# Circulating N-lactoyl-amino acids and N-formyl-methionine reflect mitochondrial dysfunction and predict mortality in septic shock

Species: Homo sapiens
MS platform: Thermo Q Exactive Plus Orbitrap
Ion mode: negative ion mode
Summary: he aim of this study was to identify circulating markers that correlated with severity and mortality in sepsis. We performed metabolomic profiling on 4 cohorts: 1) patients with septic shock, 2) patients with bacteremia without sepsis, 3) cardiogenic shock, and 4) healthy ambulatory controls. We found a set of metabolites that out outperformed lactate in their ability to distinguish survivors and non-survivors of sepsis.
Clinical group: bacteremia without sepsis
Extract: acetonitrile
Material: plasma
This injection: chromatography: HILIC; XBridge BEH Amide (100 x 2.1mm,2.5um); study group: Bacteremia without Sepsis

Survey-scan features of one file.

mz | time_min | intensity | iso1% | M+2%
100.004 | 2.20 | 1.0e6 | 4 | -
179.844 | 2.20 | 1.2e5 | - | -
257.078 | 2.20 | 8.6e4 | - | -
80.941 | 2.20 | 6.9e4 | - | -
285.991 | 2.20 | 6.9e4 | - | -
132.067 | 2.22 | 1.1e6 | 6 | -
230.978 | 2.22 | 5.1e5 | - | -
232.976 | 2.22 | 5.0e5 | 10 | -
194.057 | 2.22 | 1.7e5 | - | -
192.088 | 2.22 | 8.5e4 | - | -
152.048 | 2.22 | 6.9e4 | - | -
80.893 | 2.22 | 6.4e4 | - | -
399.066 | 2.24 | 9.6e5 | 16 | 85
111.045 | 2.24 | 5.0e5 | 10 | -
383.065 | 2.24 | 2.8e5 | 18 | -
417.049 | 2.24 | 1.9e5 | - | -
405.056 | 2.24 | 1.8e5 | - | -
197.057 | 2.24 | 1.6e5 | - | -
411.056 | 2.24 | 1.2e5 | - | -
91.056 | 2.24 | 1.2e5 | - | -
199.134 | 2.24 | 1.2e5 | - | -
317.114 | 2.24 | 1.1e5 | - | -
311.223 | 2.24 | 1.0e5 | - | -
367.140 | 2.24 | 1.0e5 | - | -
204.056 | 2.24 | 8.8e4 | - | -
551.096 | 2.24 | 8.0e4 | - | -
303.099 | 2.24 | 7.3e4 | - | -
582.341 | 2.24 | 6.9e4 | - | -
137.024 | 2.26 | 9.1e5 | 9 | -
111.020 | 2.26 | 3.4e5 | - | -
167.083 | 2.26 | 3.4e5 | - | -
582.379 | 2.26 | 2.7e5 | 29 | -
563.347 | 2.26 | 2.0e5 | 32 | -
449.255 | 2.26 | 1.5e5 | 27 | -
407.053 | 2.26 | 1.3e5 | - | -
318.017 | 2.26 | 1.2e5 | - | -
316.019 | 2.26 | 1.1e5 | - | -
356.126 | 2.26 | 9.2e4 | - | -
357.102 | 2.26 | 6.2e4 | - | -
296.114 | 2.26 | 6.2e4 | - | -
580.362 | 2.28 | 1.0e6 | 32 | -
113.036 | 2.28 | 2.1e5 | - | -
459.122 | 2.28 | 1.9e5 | - | -
457.124 | 2.28 | 1.8e5 | - | -
187.028 | 2.28 | 1.5e5 | - | -
293.107 | 2.28 | 1.2e5 | - | -
131.065 | 2.28 | 8.0e4 | - | -
321.002 | 2.28 | 7.5e4 | - | -
105.038 | 2.28 | 6.9e4 | - | -
537.331 | 2.30 | 2.9e5 | 33 | -
136.017 | 2.30 | 1.2e5 | - | -
113.061 | 2.30 | 1.0e5 | - | -
319.005 | 2.30 | 7.8e4 | - | -
140.986 | 2.30 | 7.5e4 | - | -
283.130 | 2.30 | 6.8e4 | - | -
578.347 | 2.32 | 1.1e6 | 30 | -
267.124 | 2.32 | 1.1e6 | 15 | -
167.071 | 2.32 | 5.2e5 | 9 | -
106.041 | 2.32 | 4.9e5 | - | -
218.046 | 2.32 | 3.3e5 | 16 | -
109.041 | 2.32 | 2.2e5 | - | -
561.331 | 2.32 | 1.8e5 | 33 | -
135.045 | 2.32 | 1.8e5 | - | -
131.075 | 2.32 | 1.2e5 | - | -
204.075 | 2.32 | 1.1e5 | - | -
131.022 | 2.32 | 8.5e4 | - | -
106.044 | 2.32 | 8.4e4 | - | -
92.026 | 2.32 | 8.1e4 | - | -
437.218 | 2.34 | 3.8e5 | 23 | -
199.109 | 2.34 | 2.7e5 | - | -
552.331 | 2.34 | 1.9e5 | 31 | -
194.997 | 2.34 | 1.6e5 | - | -
165.019 | 2.34 | 1.3e5 | - | -
102.028 | 2.34 | 1.0e5 | - | -
237.077 | 2.34 | 1.0e5 | - | -
169.062 | 2.34 | 7.9e4 | - | -
239.079 | 2.34 | 7.5e4 | - | -
179.071 | 2.34 | 7.2e4 | - | -
194.050 | 2.34 | 6.6e4 | - | -
259.130 | 2.34 | 6.6e4 | - | -
699.400 | 2.34 | 6.5e4 | - | -
149.047 | 2.36 | 3.4e5 | - | -
158.061 | 2.36 | 2.5e5 | - | -
116.051 | 2.36 | 1.8e5 | - | -
136.892 | 2.36 | 1.5e5 | - | -
467.156 | 2.36 | 1.3e5 | - | -
480.311 | 2.36 | 1.3e5 | 30 | -
339.116 | 2.36 | 9.4e4 | - | -
188.035 | 2.36 | 8.4e4 | - | -
366.134 | 2.36 | 6.7e4 | - | -
186.056 | 2.36 | 6.6e4 | - | -
127.001 | 2.36 | 6.6e4 | - | -
431.123 | 2.36 | 6.3e4 | - | -
85.030 | 2.38 | 1.0e6 | 6 | -
303.138 | 2.38 | 2.6e5 | 17 | -
409.141 | 2.38 | 2.2e5 | 26 | -
413.173 | 2.38 | 1.1e5 | - | -
233.067 | 2.38 | 7.1e4 | - | -
83.025 | 2.40 | 8.2e5 | 4 | -
134.895 | 2.40 | 4.4e5 | - | -
440.192 | 2.40 | 1.1e5 | - | -
286.070 | 2.40 | 1.1e5 | - | -
382.136 | 2.40 | 1.1e5 | - | -
582.271 | 2.40 | 8.5e4 | - | -
135.895 | 2.40 | 7.0e4 | - | -
478.294 | 2.42 | 7.9e5 | 27 | -
181.054 | 2.42 | 6.2e5 | 7 | -
241.075 | 2.42 | 4.0e5 | 9 | -
578.246 | 2.42 | 3.9e5 | 34 | -
226.049 | 2.42 | 1.6e5 | - | -
204.077 | 2.42 | 1.2e5 | - | -
163.044 | 2.42 | 1.1e5 | - | -
168.041 | 2.42 | 9.5e4 | - | -
267.109 | 2.42 | 6.6e4 | - | -
85.066 | 2.44 | 2.4e5 | - | -
166.051 | 2.44 | 1.9e5 | - | -
110.036 | 2.44 | 1.8e5 | - | -
131.077 | 2.44 | 1.1e5 | - | -
183.078 | 2.44 | 1.0e5 | - | -
249.063 | 2.44 | 9.8e4 | - | -
153.067 | 2.44 | 9.0e4 | - | -
175.061 | 2.46 | 1.0e6 | - | -
355.117 | 2.46 | 8.0e4 | - | -
512.306 | 2.48 | 1.4e5 | - | -
263.044 | 2.48 | 1.1e5 | - | -
476.278 | 2.50 | 7.7e5 | 25 | -
145.014 | 2.50 | 7.6e5 | - | -
198.992 | 2.50 | 5.7e5 | - | -
96.970 | 2.50 | 1.3e5 | - | -
261.044 | 2.50 | 9.6e4 | - | -
187.024 | 2.50 | 8.3e4 | - | -
217.031 | 2.50 | 6.9e4 | - | -
285.055 | 2.52 | 3.4e5 | - | -
255.160 | 2.52 | 2.0e5 | - | -
311.117 | 2.52 | 1.6e5 | - | -
653.384 | 2.52 | 1.2e5 | - | -
419.266 | 2.52 | 1.1e5 | - | -
148.077 | 2.52 | 9.8e4 | - | -
181.018 | 2.52 | 9.5e4 | - | -
276.055 | 2.52 | 8.9e4 | - | -
176.065 | 2.52 | 7.5e4 | - | -
94.981 | 2.54 | 9.2e5 | - | -
512.269 | 2.54 | 7.8e5 | - | -
469.227 | 2.54 | 7.5e5 | 31 | -
175.098 | 2.54 | 4.1e5 | - | -
172.958 | 2.54 | 3.7e5 | - | -
185.013 | 2.54 | 3.7e5 | - | -
258.044 | 2.54 | 3.2e5 | - | -
145.051 | 2.54 | 2.8e5 | - | -
768.454 | 2.54 | 1.9e5 | - | -
76.970 | 2.54 | 1.7e5 | - | -
263.078 | 2.54 | 1.6e5 | - | -
213.070 | 2.54 | 1.5e5 | - | -
173.082 | 2.54 | 1.5e5 | - | -
224.062 | 2.54 | 1.4e5 | - | -
201.077 | 2.54 | 1.3e5 | - | -
267.045 | 2.54 | 1.1e5 | - | -
231.087 | 2.54 | 1.0e5 | - | -
293.034 | 2.54 | 8.7e4 | - | -
321.095 | 2.54 | 7.7e4 | - | -
271.166 | 2.54 | 7.2e4 | - | -
325.130 | 2.56 | 1.3e6 | 18 | -
498.290 | 2.56 | 1.0e6 | 47 | -
510.253 | 2.56 | 7.4e5 | 36 | -
226.055 | 2.56 | 5.8e5 | - | -
213.086 | 2.56 | 5.3e5 | 23 | -
314.097 | 2.56 | 5.3e5 | 24 | -
329.161 | 2.56 | 4.3e5 | 44 | -
427.197 | 2.56 | 4.3e5 | 27 | -
119.017 | 2.56 | 4.1e5 | - | -
502.116 | 2.56 | 3.9e5 | - | -
179.035 | 2.56 | 3.5e5 | - | -
209.046 | 2.56 | 3.2e5 | - | -
279.614 | 2.56 | 2.7e5 | 40 | -
227.068 | 2.56 | 2.6e5 | - | -
125.024 | 2.56 | 2.5e5 | - | -
343.140 | 2.56 | 2.5e5 | - | -
590.341 | 2.56 | 2.4e5 | - | -
465.322 | 2.56 | 2.3e5 | - | -
187.098 | 2.56 | 2.2e5 | - | -
187.061 | 2.56 | 2.1e5 | - | -
103.015 | 2.56 | 2.0e5 | - | -
173.046 | 2.56 | 2.0e5 | - | -
84.009 | 2.56 | 2.0e5 | - | -
341.124 | 2.56 | 1.9e5 | - | -
427.180 | 2.56 | 1.9e5 | - | -
297.059 | 2.56 | 1.8e5 | - | -
452.279 | 2.56 | 1.7e5 | 47 | -
166.039 | 2.56 | 1.7e5 | - | -
317.161 | 2.56 | 1.7e5 | - | -
134.007 | 2.56 | 1.7e5 | - | -
272.187 | 2.56 | 1.7e5 | - | -
449.337 | 2.56 | 1.6e5 | - | -
312.099 | 2.56 | 1.6e5 | - | -
256.629 | 2.56 | 1.4e5 | - | -
123.045 | 2.56 | 1.3e5 | - | -
350.175 | 2.56 | 1.3e5 | - | -
413.181 | 2.56 | 1.2e5 | - | -
183.066 | 2.56 | 1.1e5 | - | -
503.323 | 2.56 | 1.1e5 | - | -
471.294 | 2.56 | 1.1e5 | - | -
181.087 | 2.56 | 1.1e5 | - | -
593.369 | 2.56 | 1.1e5 | - | -
417.250 | 2.56 | 1.0e5 | - | -
463.292 | 2.56 | 9.5e4 | - | -
176.072 | 2.56 | 9.1e4 | - | -
114.056 | 2.56 | 8.6e4 | - | -
423.115 | 2.56 | 8.4e4 | - | -
199.007 | 2.56 | 8.0e4 | - | -
284.268 | 2.56 | 6.9e4 | - | -
208.062 | 2.58 | 1.3e6 | 13 | -
513.276 | 2.58 | 1.3e6 | - | -
336.160 | 2.58 | 1.2e6 | 36 | -
296.617 | 2.58 | 1.1e6 | 25 | -
295.028 | 2.58 | 8.0e5 | 14 | -
175.025 | 2.58 | 8.0e5 | - | -
358.087 | 2.58 | 6.9e5 | 22 | -
202.109 | 2.58 | 6.6e5 | - | -
335.135 | 2.58 | 5.7e5 | 14 | -
279.135 | 2.58 | 5.6e5 | 19 | -
897.621 | 2.58 | 5.5e5 | - | -
327.155 | 2.58 | 4.8e5 | 47 | -
530.310 | 2.58 | 4.3e5 | - | -
181.051 | 2.58 | 3.9e5 | - | -
247.083 | 2.58 | 3.5e5 | - | -
355.072 | 2.58 | 3.5e5 | - | -
253.615 | 2.58 | 3.4e5 | - | -
444.276 | 2.58 | 3.1e5 | 40 | -
303.145 | 2.58 | 3.0e5 | - | -
600.229 | 2.58 | 3.0e5 | - | -
185.046 | 2.58 | 2.5e5 | - | -
397.187 | 2.58 | 2.3e5 | - | -
108.022 | 2.58 | 2.3e5 | - | -
471.243 | 2.58 | 2.1e5 | - | -
357.183 | 2.58 | 2.1e5 | - | -
93.010 | 2.58 | 1.9e5 | - | -
395.208 | 2.58 | 1.9e5 | - | -
552.819 | 2.58 | 1.8e5 | 73 | -
112.079 | 2.58 | 1.8e5 | - | -
326.999 | 2.58 | 1.7e5 | - | -
88.004 | 2.58 | 1.6e5 | - | -
328.997 | 2.58 | 1.6e5 | - | -
321.192 | 2.58 | 1.5e5 | - | -
280.622 | 2.58 | 1.4e5 | - | -
400.115 | 2.58 | 1.4e5 | - | -
338.125 | 2.58 | 1.3e5 | - | -
265.109 | 2.58 | 1.3e5 | - | -
309.208 | 2.58 | 1.3e5 | - | -
173.118 | 2.58 | 1.3e5 | - | -
387.166 | 2.58 | 1.2e5 | - | -
268.109 | 2.58 | 1.2e5 | - | -
595.386 | 2.58 | 1.2e5 | - | -
175.007 | 2.58 | 1.1e5 | - | -
180.067 | 2.58 | 1.1e5 | - | -
168.067 | 2.58 | 1.1e5 | - | -
200.987 | 2.58 | 1.0e5 | - | -
183.030 | 2.58 | 1.0e5 | - | -
472.219 | 2.58 | 9.7e4 | - | -
236.971 | 2.58 | 9.7e4 | - | -
164.072 | 2.58 | 9.1e4 | - | -
293.140 | 2.58 | 8.9e4 | - | -
196.062 | 2.58 | 8.8e4 | - | -
247.544 | 2.58 | 8.5e4 | - | -
516.318 | 2.58 | 7.0e4 | - | -
116.929 | 2.60 | 9.6e5 | - | -
201.113 | 2.60 | 5.3e5 | - | -
230.049 | 2.60 | 4.4e5 | - | -
317.124 | 2.60 | 3.9e5 | - | -
446.291 | 2.60 | 3.8e5 | 29 | -
143.035 | 2.60 | 3.4e5 | - | -
154.051 | 2.60 | 3.4e5 | - | -
337.168 | 2.60 | 3.3e5 | 36 | -
269.140 | 2.60 | 3.3e5 | - | -
218.031 | 2.60 | 3.0e5 | - | -
225.077 | 2.60 | 3.0e5 | - | -
295.112 | 2.60 | 2.9e5 | - | -
283.192 | 2.60 | 2.8e5 | - | -
200.002 | 2.60 | 2.6e5 | - | -
275.104 | 2.60 | 2.6e5 | - | -
155.055 | 2.60 | 2.5e5 | - | -
127.999 | 2.60 | 2.4e5 | - | -
261.613 | 2.60 | 2.2e5 | - | -
447.994 | 2.60 | 2.2e5 | - | -
143.071 | 2.60 | 2.0e5 | - | -
195.030 | 2.60 | 1.9e5 | - | -
368.081 | 2.60 | 1.8e5 | - | -
138.056 | 2.60 | 1.6e5 | - | -
497.276 | 2.60 | 1.6e5 | - | -
74.025 | 2.60 | 1.5e5 | - | -
323.019 | 2.60 | 1.5e5 | - | -
505.033 | 2.60 | 1.4e5 | - | -
259.028 | 2.60 | 1.3e5 | - | -
150.002 | 2.60 | 1.3e5 | - | -
287.125 | 2.60 | 1.2e5 | - | -
277.039 | 2.60 | 1.2e5 | - | -
117.929 | 2.60 | 1.2e5 | - | -
215.093 | 2.60 | 1.2e5 | - | -
190.051 | 2.60 | 1.1e5 | - | -
159.066 | 2.60 | 1.1e5 | - | -
72.157 | 2.60 | 1.0e5 | - | -
323.114 | 2.60 | 1.0e5 | - | -
109.029 | 2.60 | 9.9e4 | - | -
164.035 | 2.60 | 9.4e4 | - | -
656.273 | 2.60 | 9.1e4 | - | -
461.277 | 2.60 | 9.0e4 | - | -
399.166 | 2.60 | 9.0e4 | - | -
220.976 | 2.60 | 8.9e4 | - | -
169.087 | 2.60 | 8.8e4 | - | -
391.198 | 2.60 | 6.2e4 | - | -
367.104 | 2.62 | 7.7e5 | 24 | -
589.339 | 2.62 | 7.0e5 | - | -
103.040 | 2.62 | 6.5e5 | - | -
448.340 | 2.62 | 6.4e5 | 31 | -
448.334 | 2.62 | 5.9e5 | - | -
333.119 | 2.62 | 4.3e5 | 17 | -
352.104 | 2.62 | 4.2e5 | - | -
189.113 | 2.62 | 4.1e5 | - | -
157.051 | 2.62 | 3.9e5 | - | -
379.152 | 2.62 | 3.3e5 | - | -
199.098 | 2.62 | 3.0e5 | - | -
288.637 | 2.62 | 2.8e5 | - | -
285.208 | 2.62 | 2.7e5 | - | -
448.349 | 2.62 | 2.7e5 | - | -
472.142 | 2.62 | 2.4e5 | - | -
263.060 | 2.62 | 2.1e5 | - | -
194.068 | 2.62 | 2.0e5 | - | -
737.934 | 2.62 | 1.9e5 | 86 | -
293.176 | 2.62 | 1.8e5 | - | -
591.355 | 2.62 | 1.6e5 | - | -
79.957 | 2.62 | 1.6e5 | - | -
406.071 | 2.62 | 1.6e5 | - | -
459.261 | 2.62 | 1.6e5 | - | -
413.066 | 2.62 | 1.5e5 | - | -
288.642 | 2.62 | 1.5e5 | - | -
503.120 | 2.62 | 1.4e5 | - | -
448.630 | 2.62 | 1.3e5 | - | -
185.082 | 2.62 | 1.2e5 | - | -
409.151 | 2.62 | 1.2e5 | - | -
344.157 | 2.62 | 1.2e5 | - | -
260.060 | 2.62 | 1.2e5 | - | -
343.168 | 2.62 | 1.1e5 | - | -
127.077 | 2.62 | 1.1e5 | - | -
197.082 | 2.62 | 1.0e5 | - | -
195.115 | 2.62 | 9.5e4 | - | -
106.059 | 2.62 | 9.4e4 | - | -
241.084 | 2.62 | 8.1e4 | - | -
513.778 | 2.64 | 7.9e5 | 17 | -
516.291 | 2.64 | 6.2e5 | - | -
232.976 | 2.64 | 5.4e5 | - | -
780.491 | 2.64 | 5.4e5 | 56 | 20
216.034 | 2.64 | 4.4e5 | - | -
275.095 | 2.64 | 3.9e5 | - | -
235.082 | 2.64 | 3.3e5 | - | -
230.013 | 2.64 | 3.3e5 | - | -
465.250 | 2.64 | 2.8e5 | 41 | -
413.218 | 2.64 | 2.4e5 | - | -
577.277 | 2.64 | 1.9e5 | - | -
117.051 | 2.64 | 1.9e5 | - | -
517.284 | 2.64 | 1.9e5 | - | -
507.224 | 2.64 | 1.5e5 | - | -
531.314 | 2.64 | 1.3e5 | - | -
180.034 | 2.64 | 1.3e5 | - | -
467.211 | 2.64 | 1.3e5 | - | -
199.061 | 2.64 | 1.3e5 | - | -
152.072 | 2.64 | 1.2e5 | - | -
179.071 | 2.64 | 1.2e5 | - | -
170.082 | 2.64 | 1.2e5 | - | -
601.232 | 2.64 | 1.1e5 | - | -
454.712 | 2.64 | 1.1e5 | - | -
754.475 | 2.64 | 1.1e5 | - | -
203.093 | 2.64 | 1.1e5 | - | -
124.040 | 2.64 | 1.0e5 | - | -
315.109 | 2.64 | 9.9e4 | - | -
241.145 | 2.64 | 9.5e4 | - | -
232.101 | 2.64 | 8.7e4 | - | -
197.068 | 2.66 | 1.1e6 | 12 | -
176.056 | 2.66 | 7.7e5 | - | -
694.408 | 2.66 | 3.8e5 | 45 | -
898.624 | 2.66 | 3.2e5 | 36 | -
261.088 | 2.66 | 2.9e5 | - | -
131.035 | 2.66 | 2.5e5 | - | -
203.129 | 2.66 | 2.2e5 | - | -
92.023 | 2.66 | 1.9e5 | - | -
95.014 | 2.66 | 1.7e5 | - | -
224.077 | 2.66 | 1.7e5 | - | -
246.091 | 2.66 | 1.3e5 | - | -
673.327 | 2.66 | 1.3e5 | - | -
265.119 | 2.66 | 1.3e5 | - | -
237.062 | 2.66 | 1.2e5 | - | -
203.083 | 2.66 | 1.2e5 | - | -
250.109 | 2.66 | 1.1e5 | - | -
214.965 | 2.66 | 1.1e5 | - | -
274.098 | 2.66 | 1.1e5 | - | -
213.077 | 2.66 | 1.1e5 | - | -
267.091 | 2.66 | 1.1e5 | - | -
161.056 | 2.66 | 9.7e4 | - | -
94.030 | 2.66 | 8.5e4 | - | -
144.111 | 2.66 | 8.3e4 | - | -
552.318 | 2.66 | 7.5e4 | - | -
286.076 | 2.66 | 6.4e4 | - | -
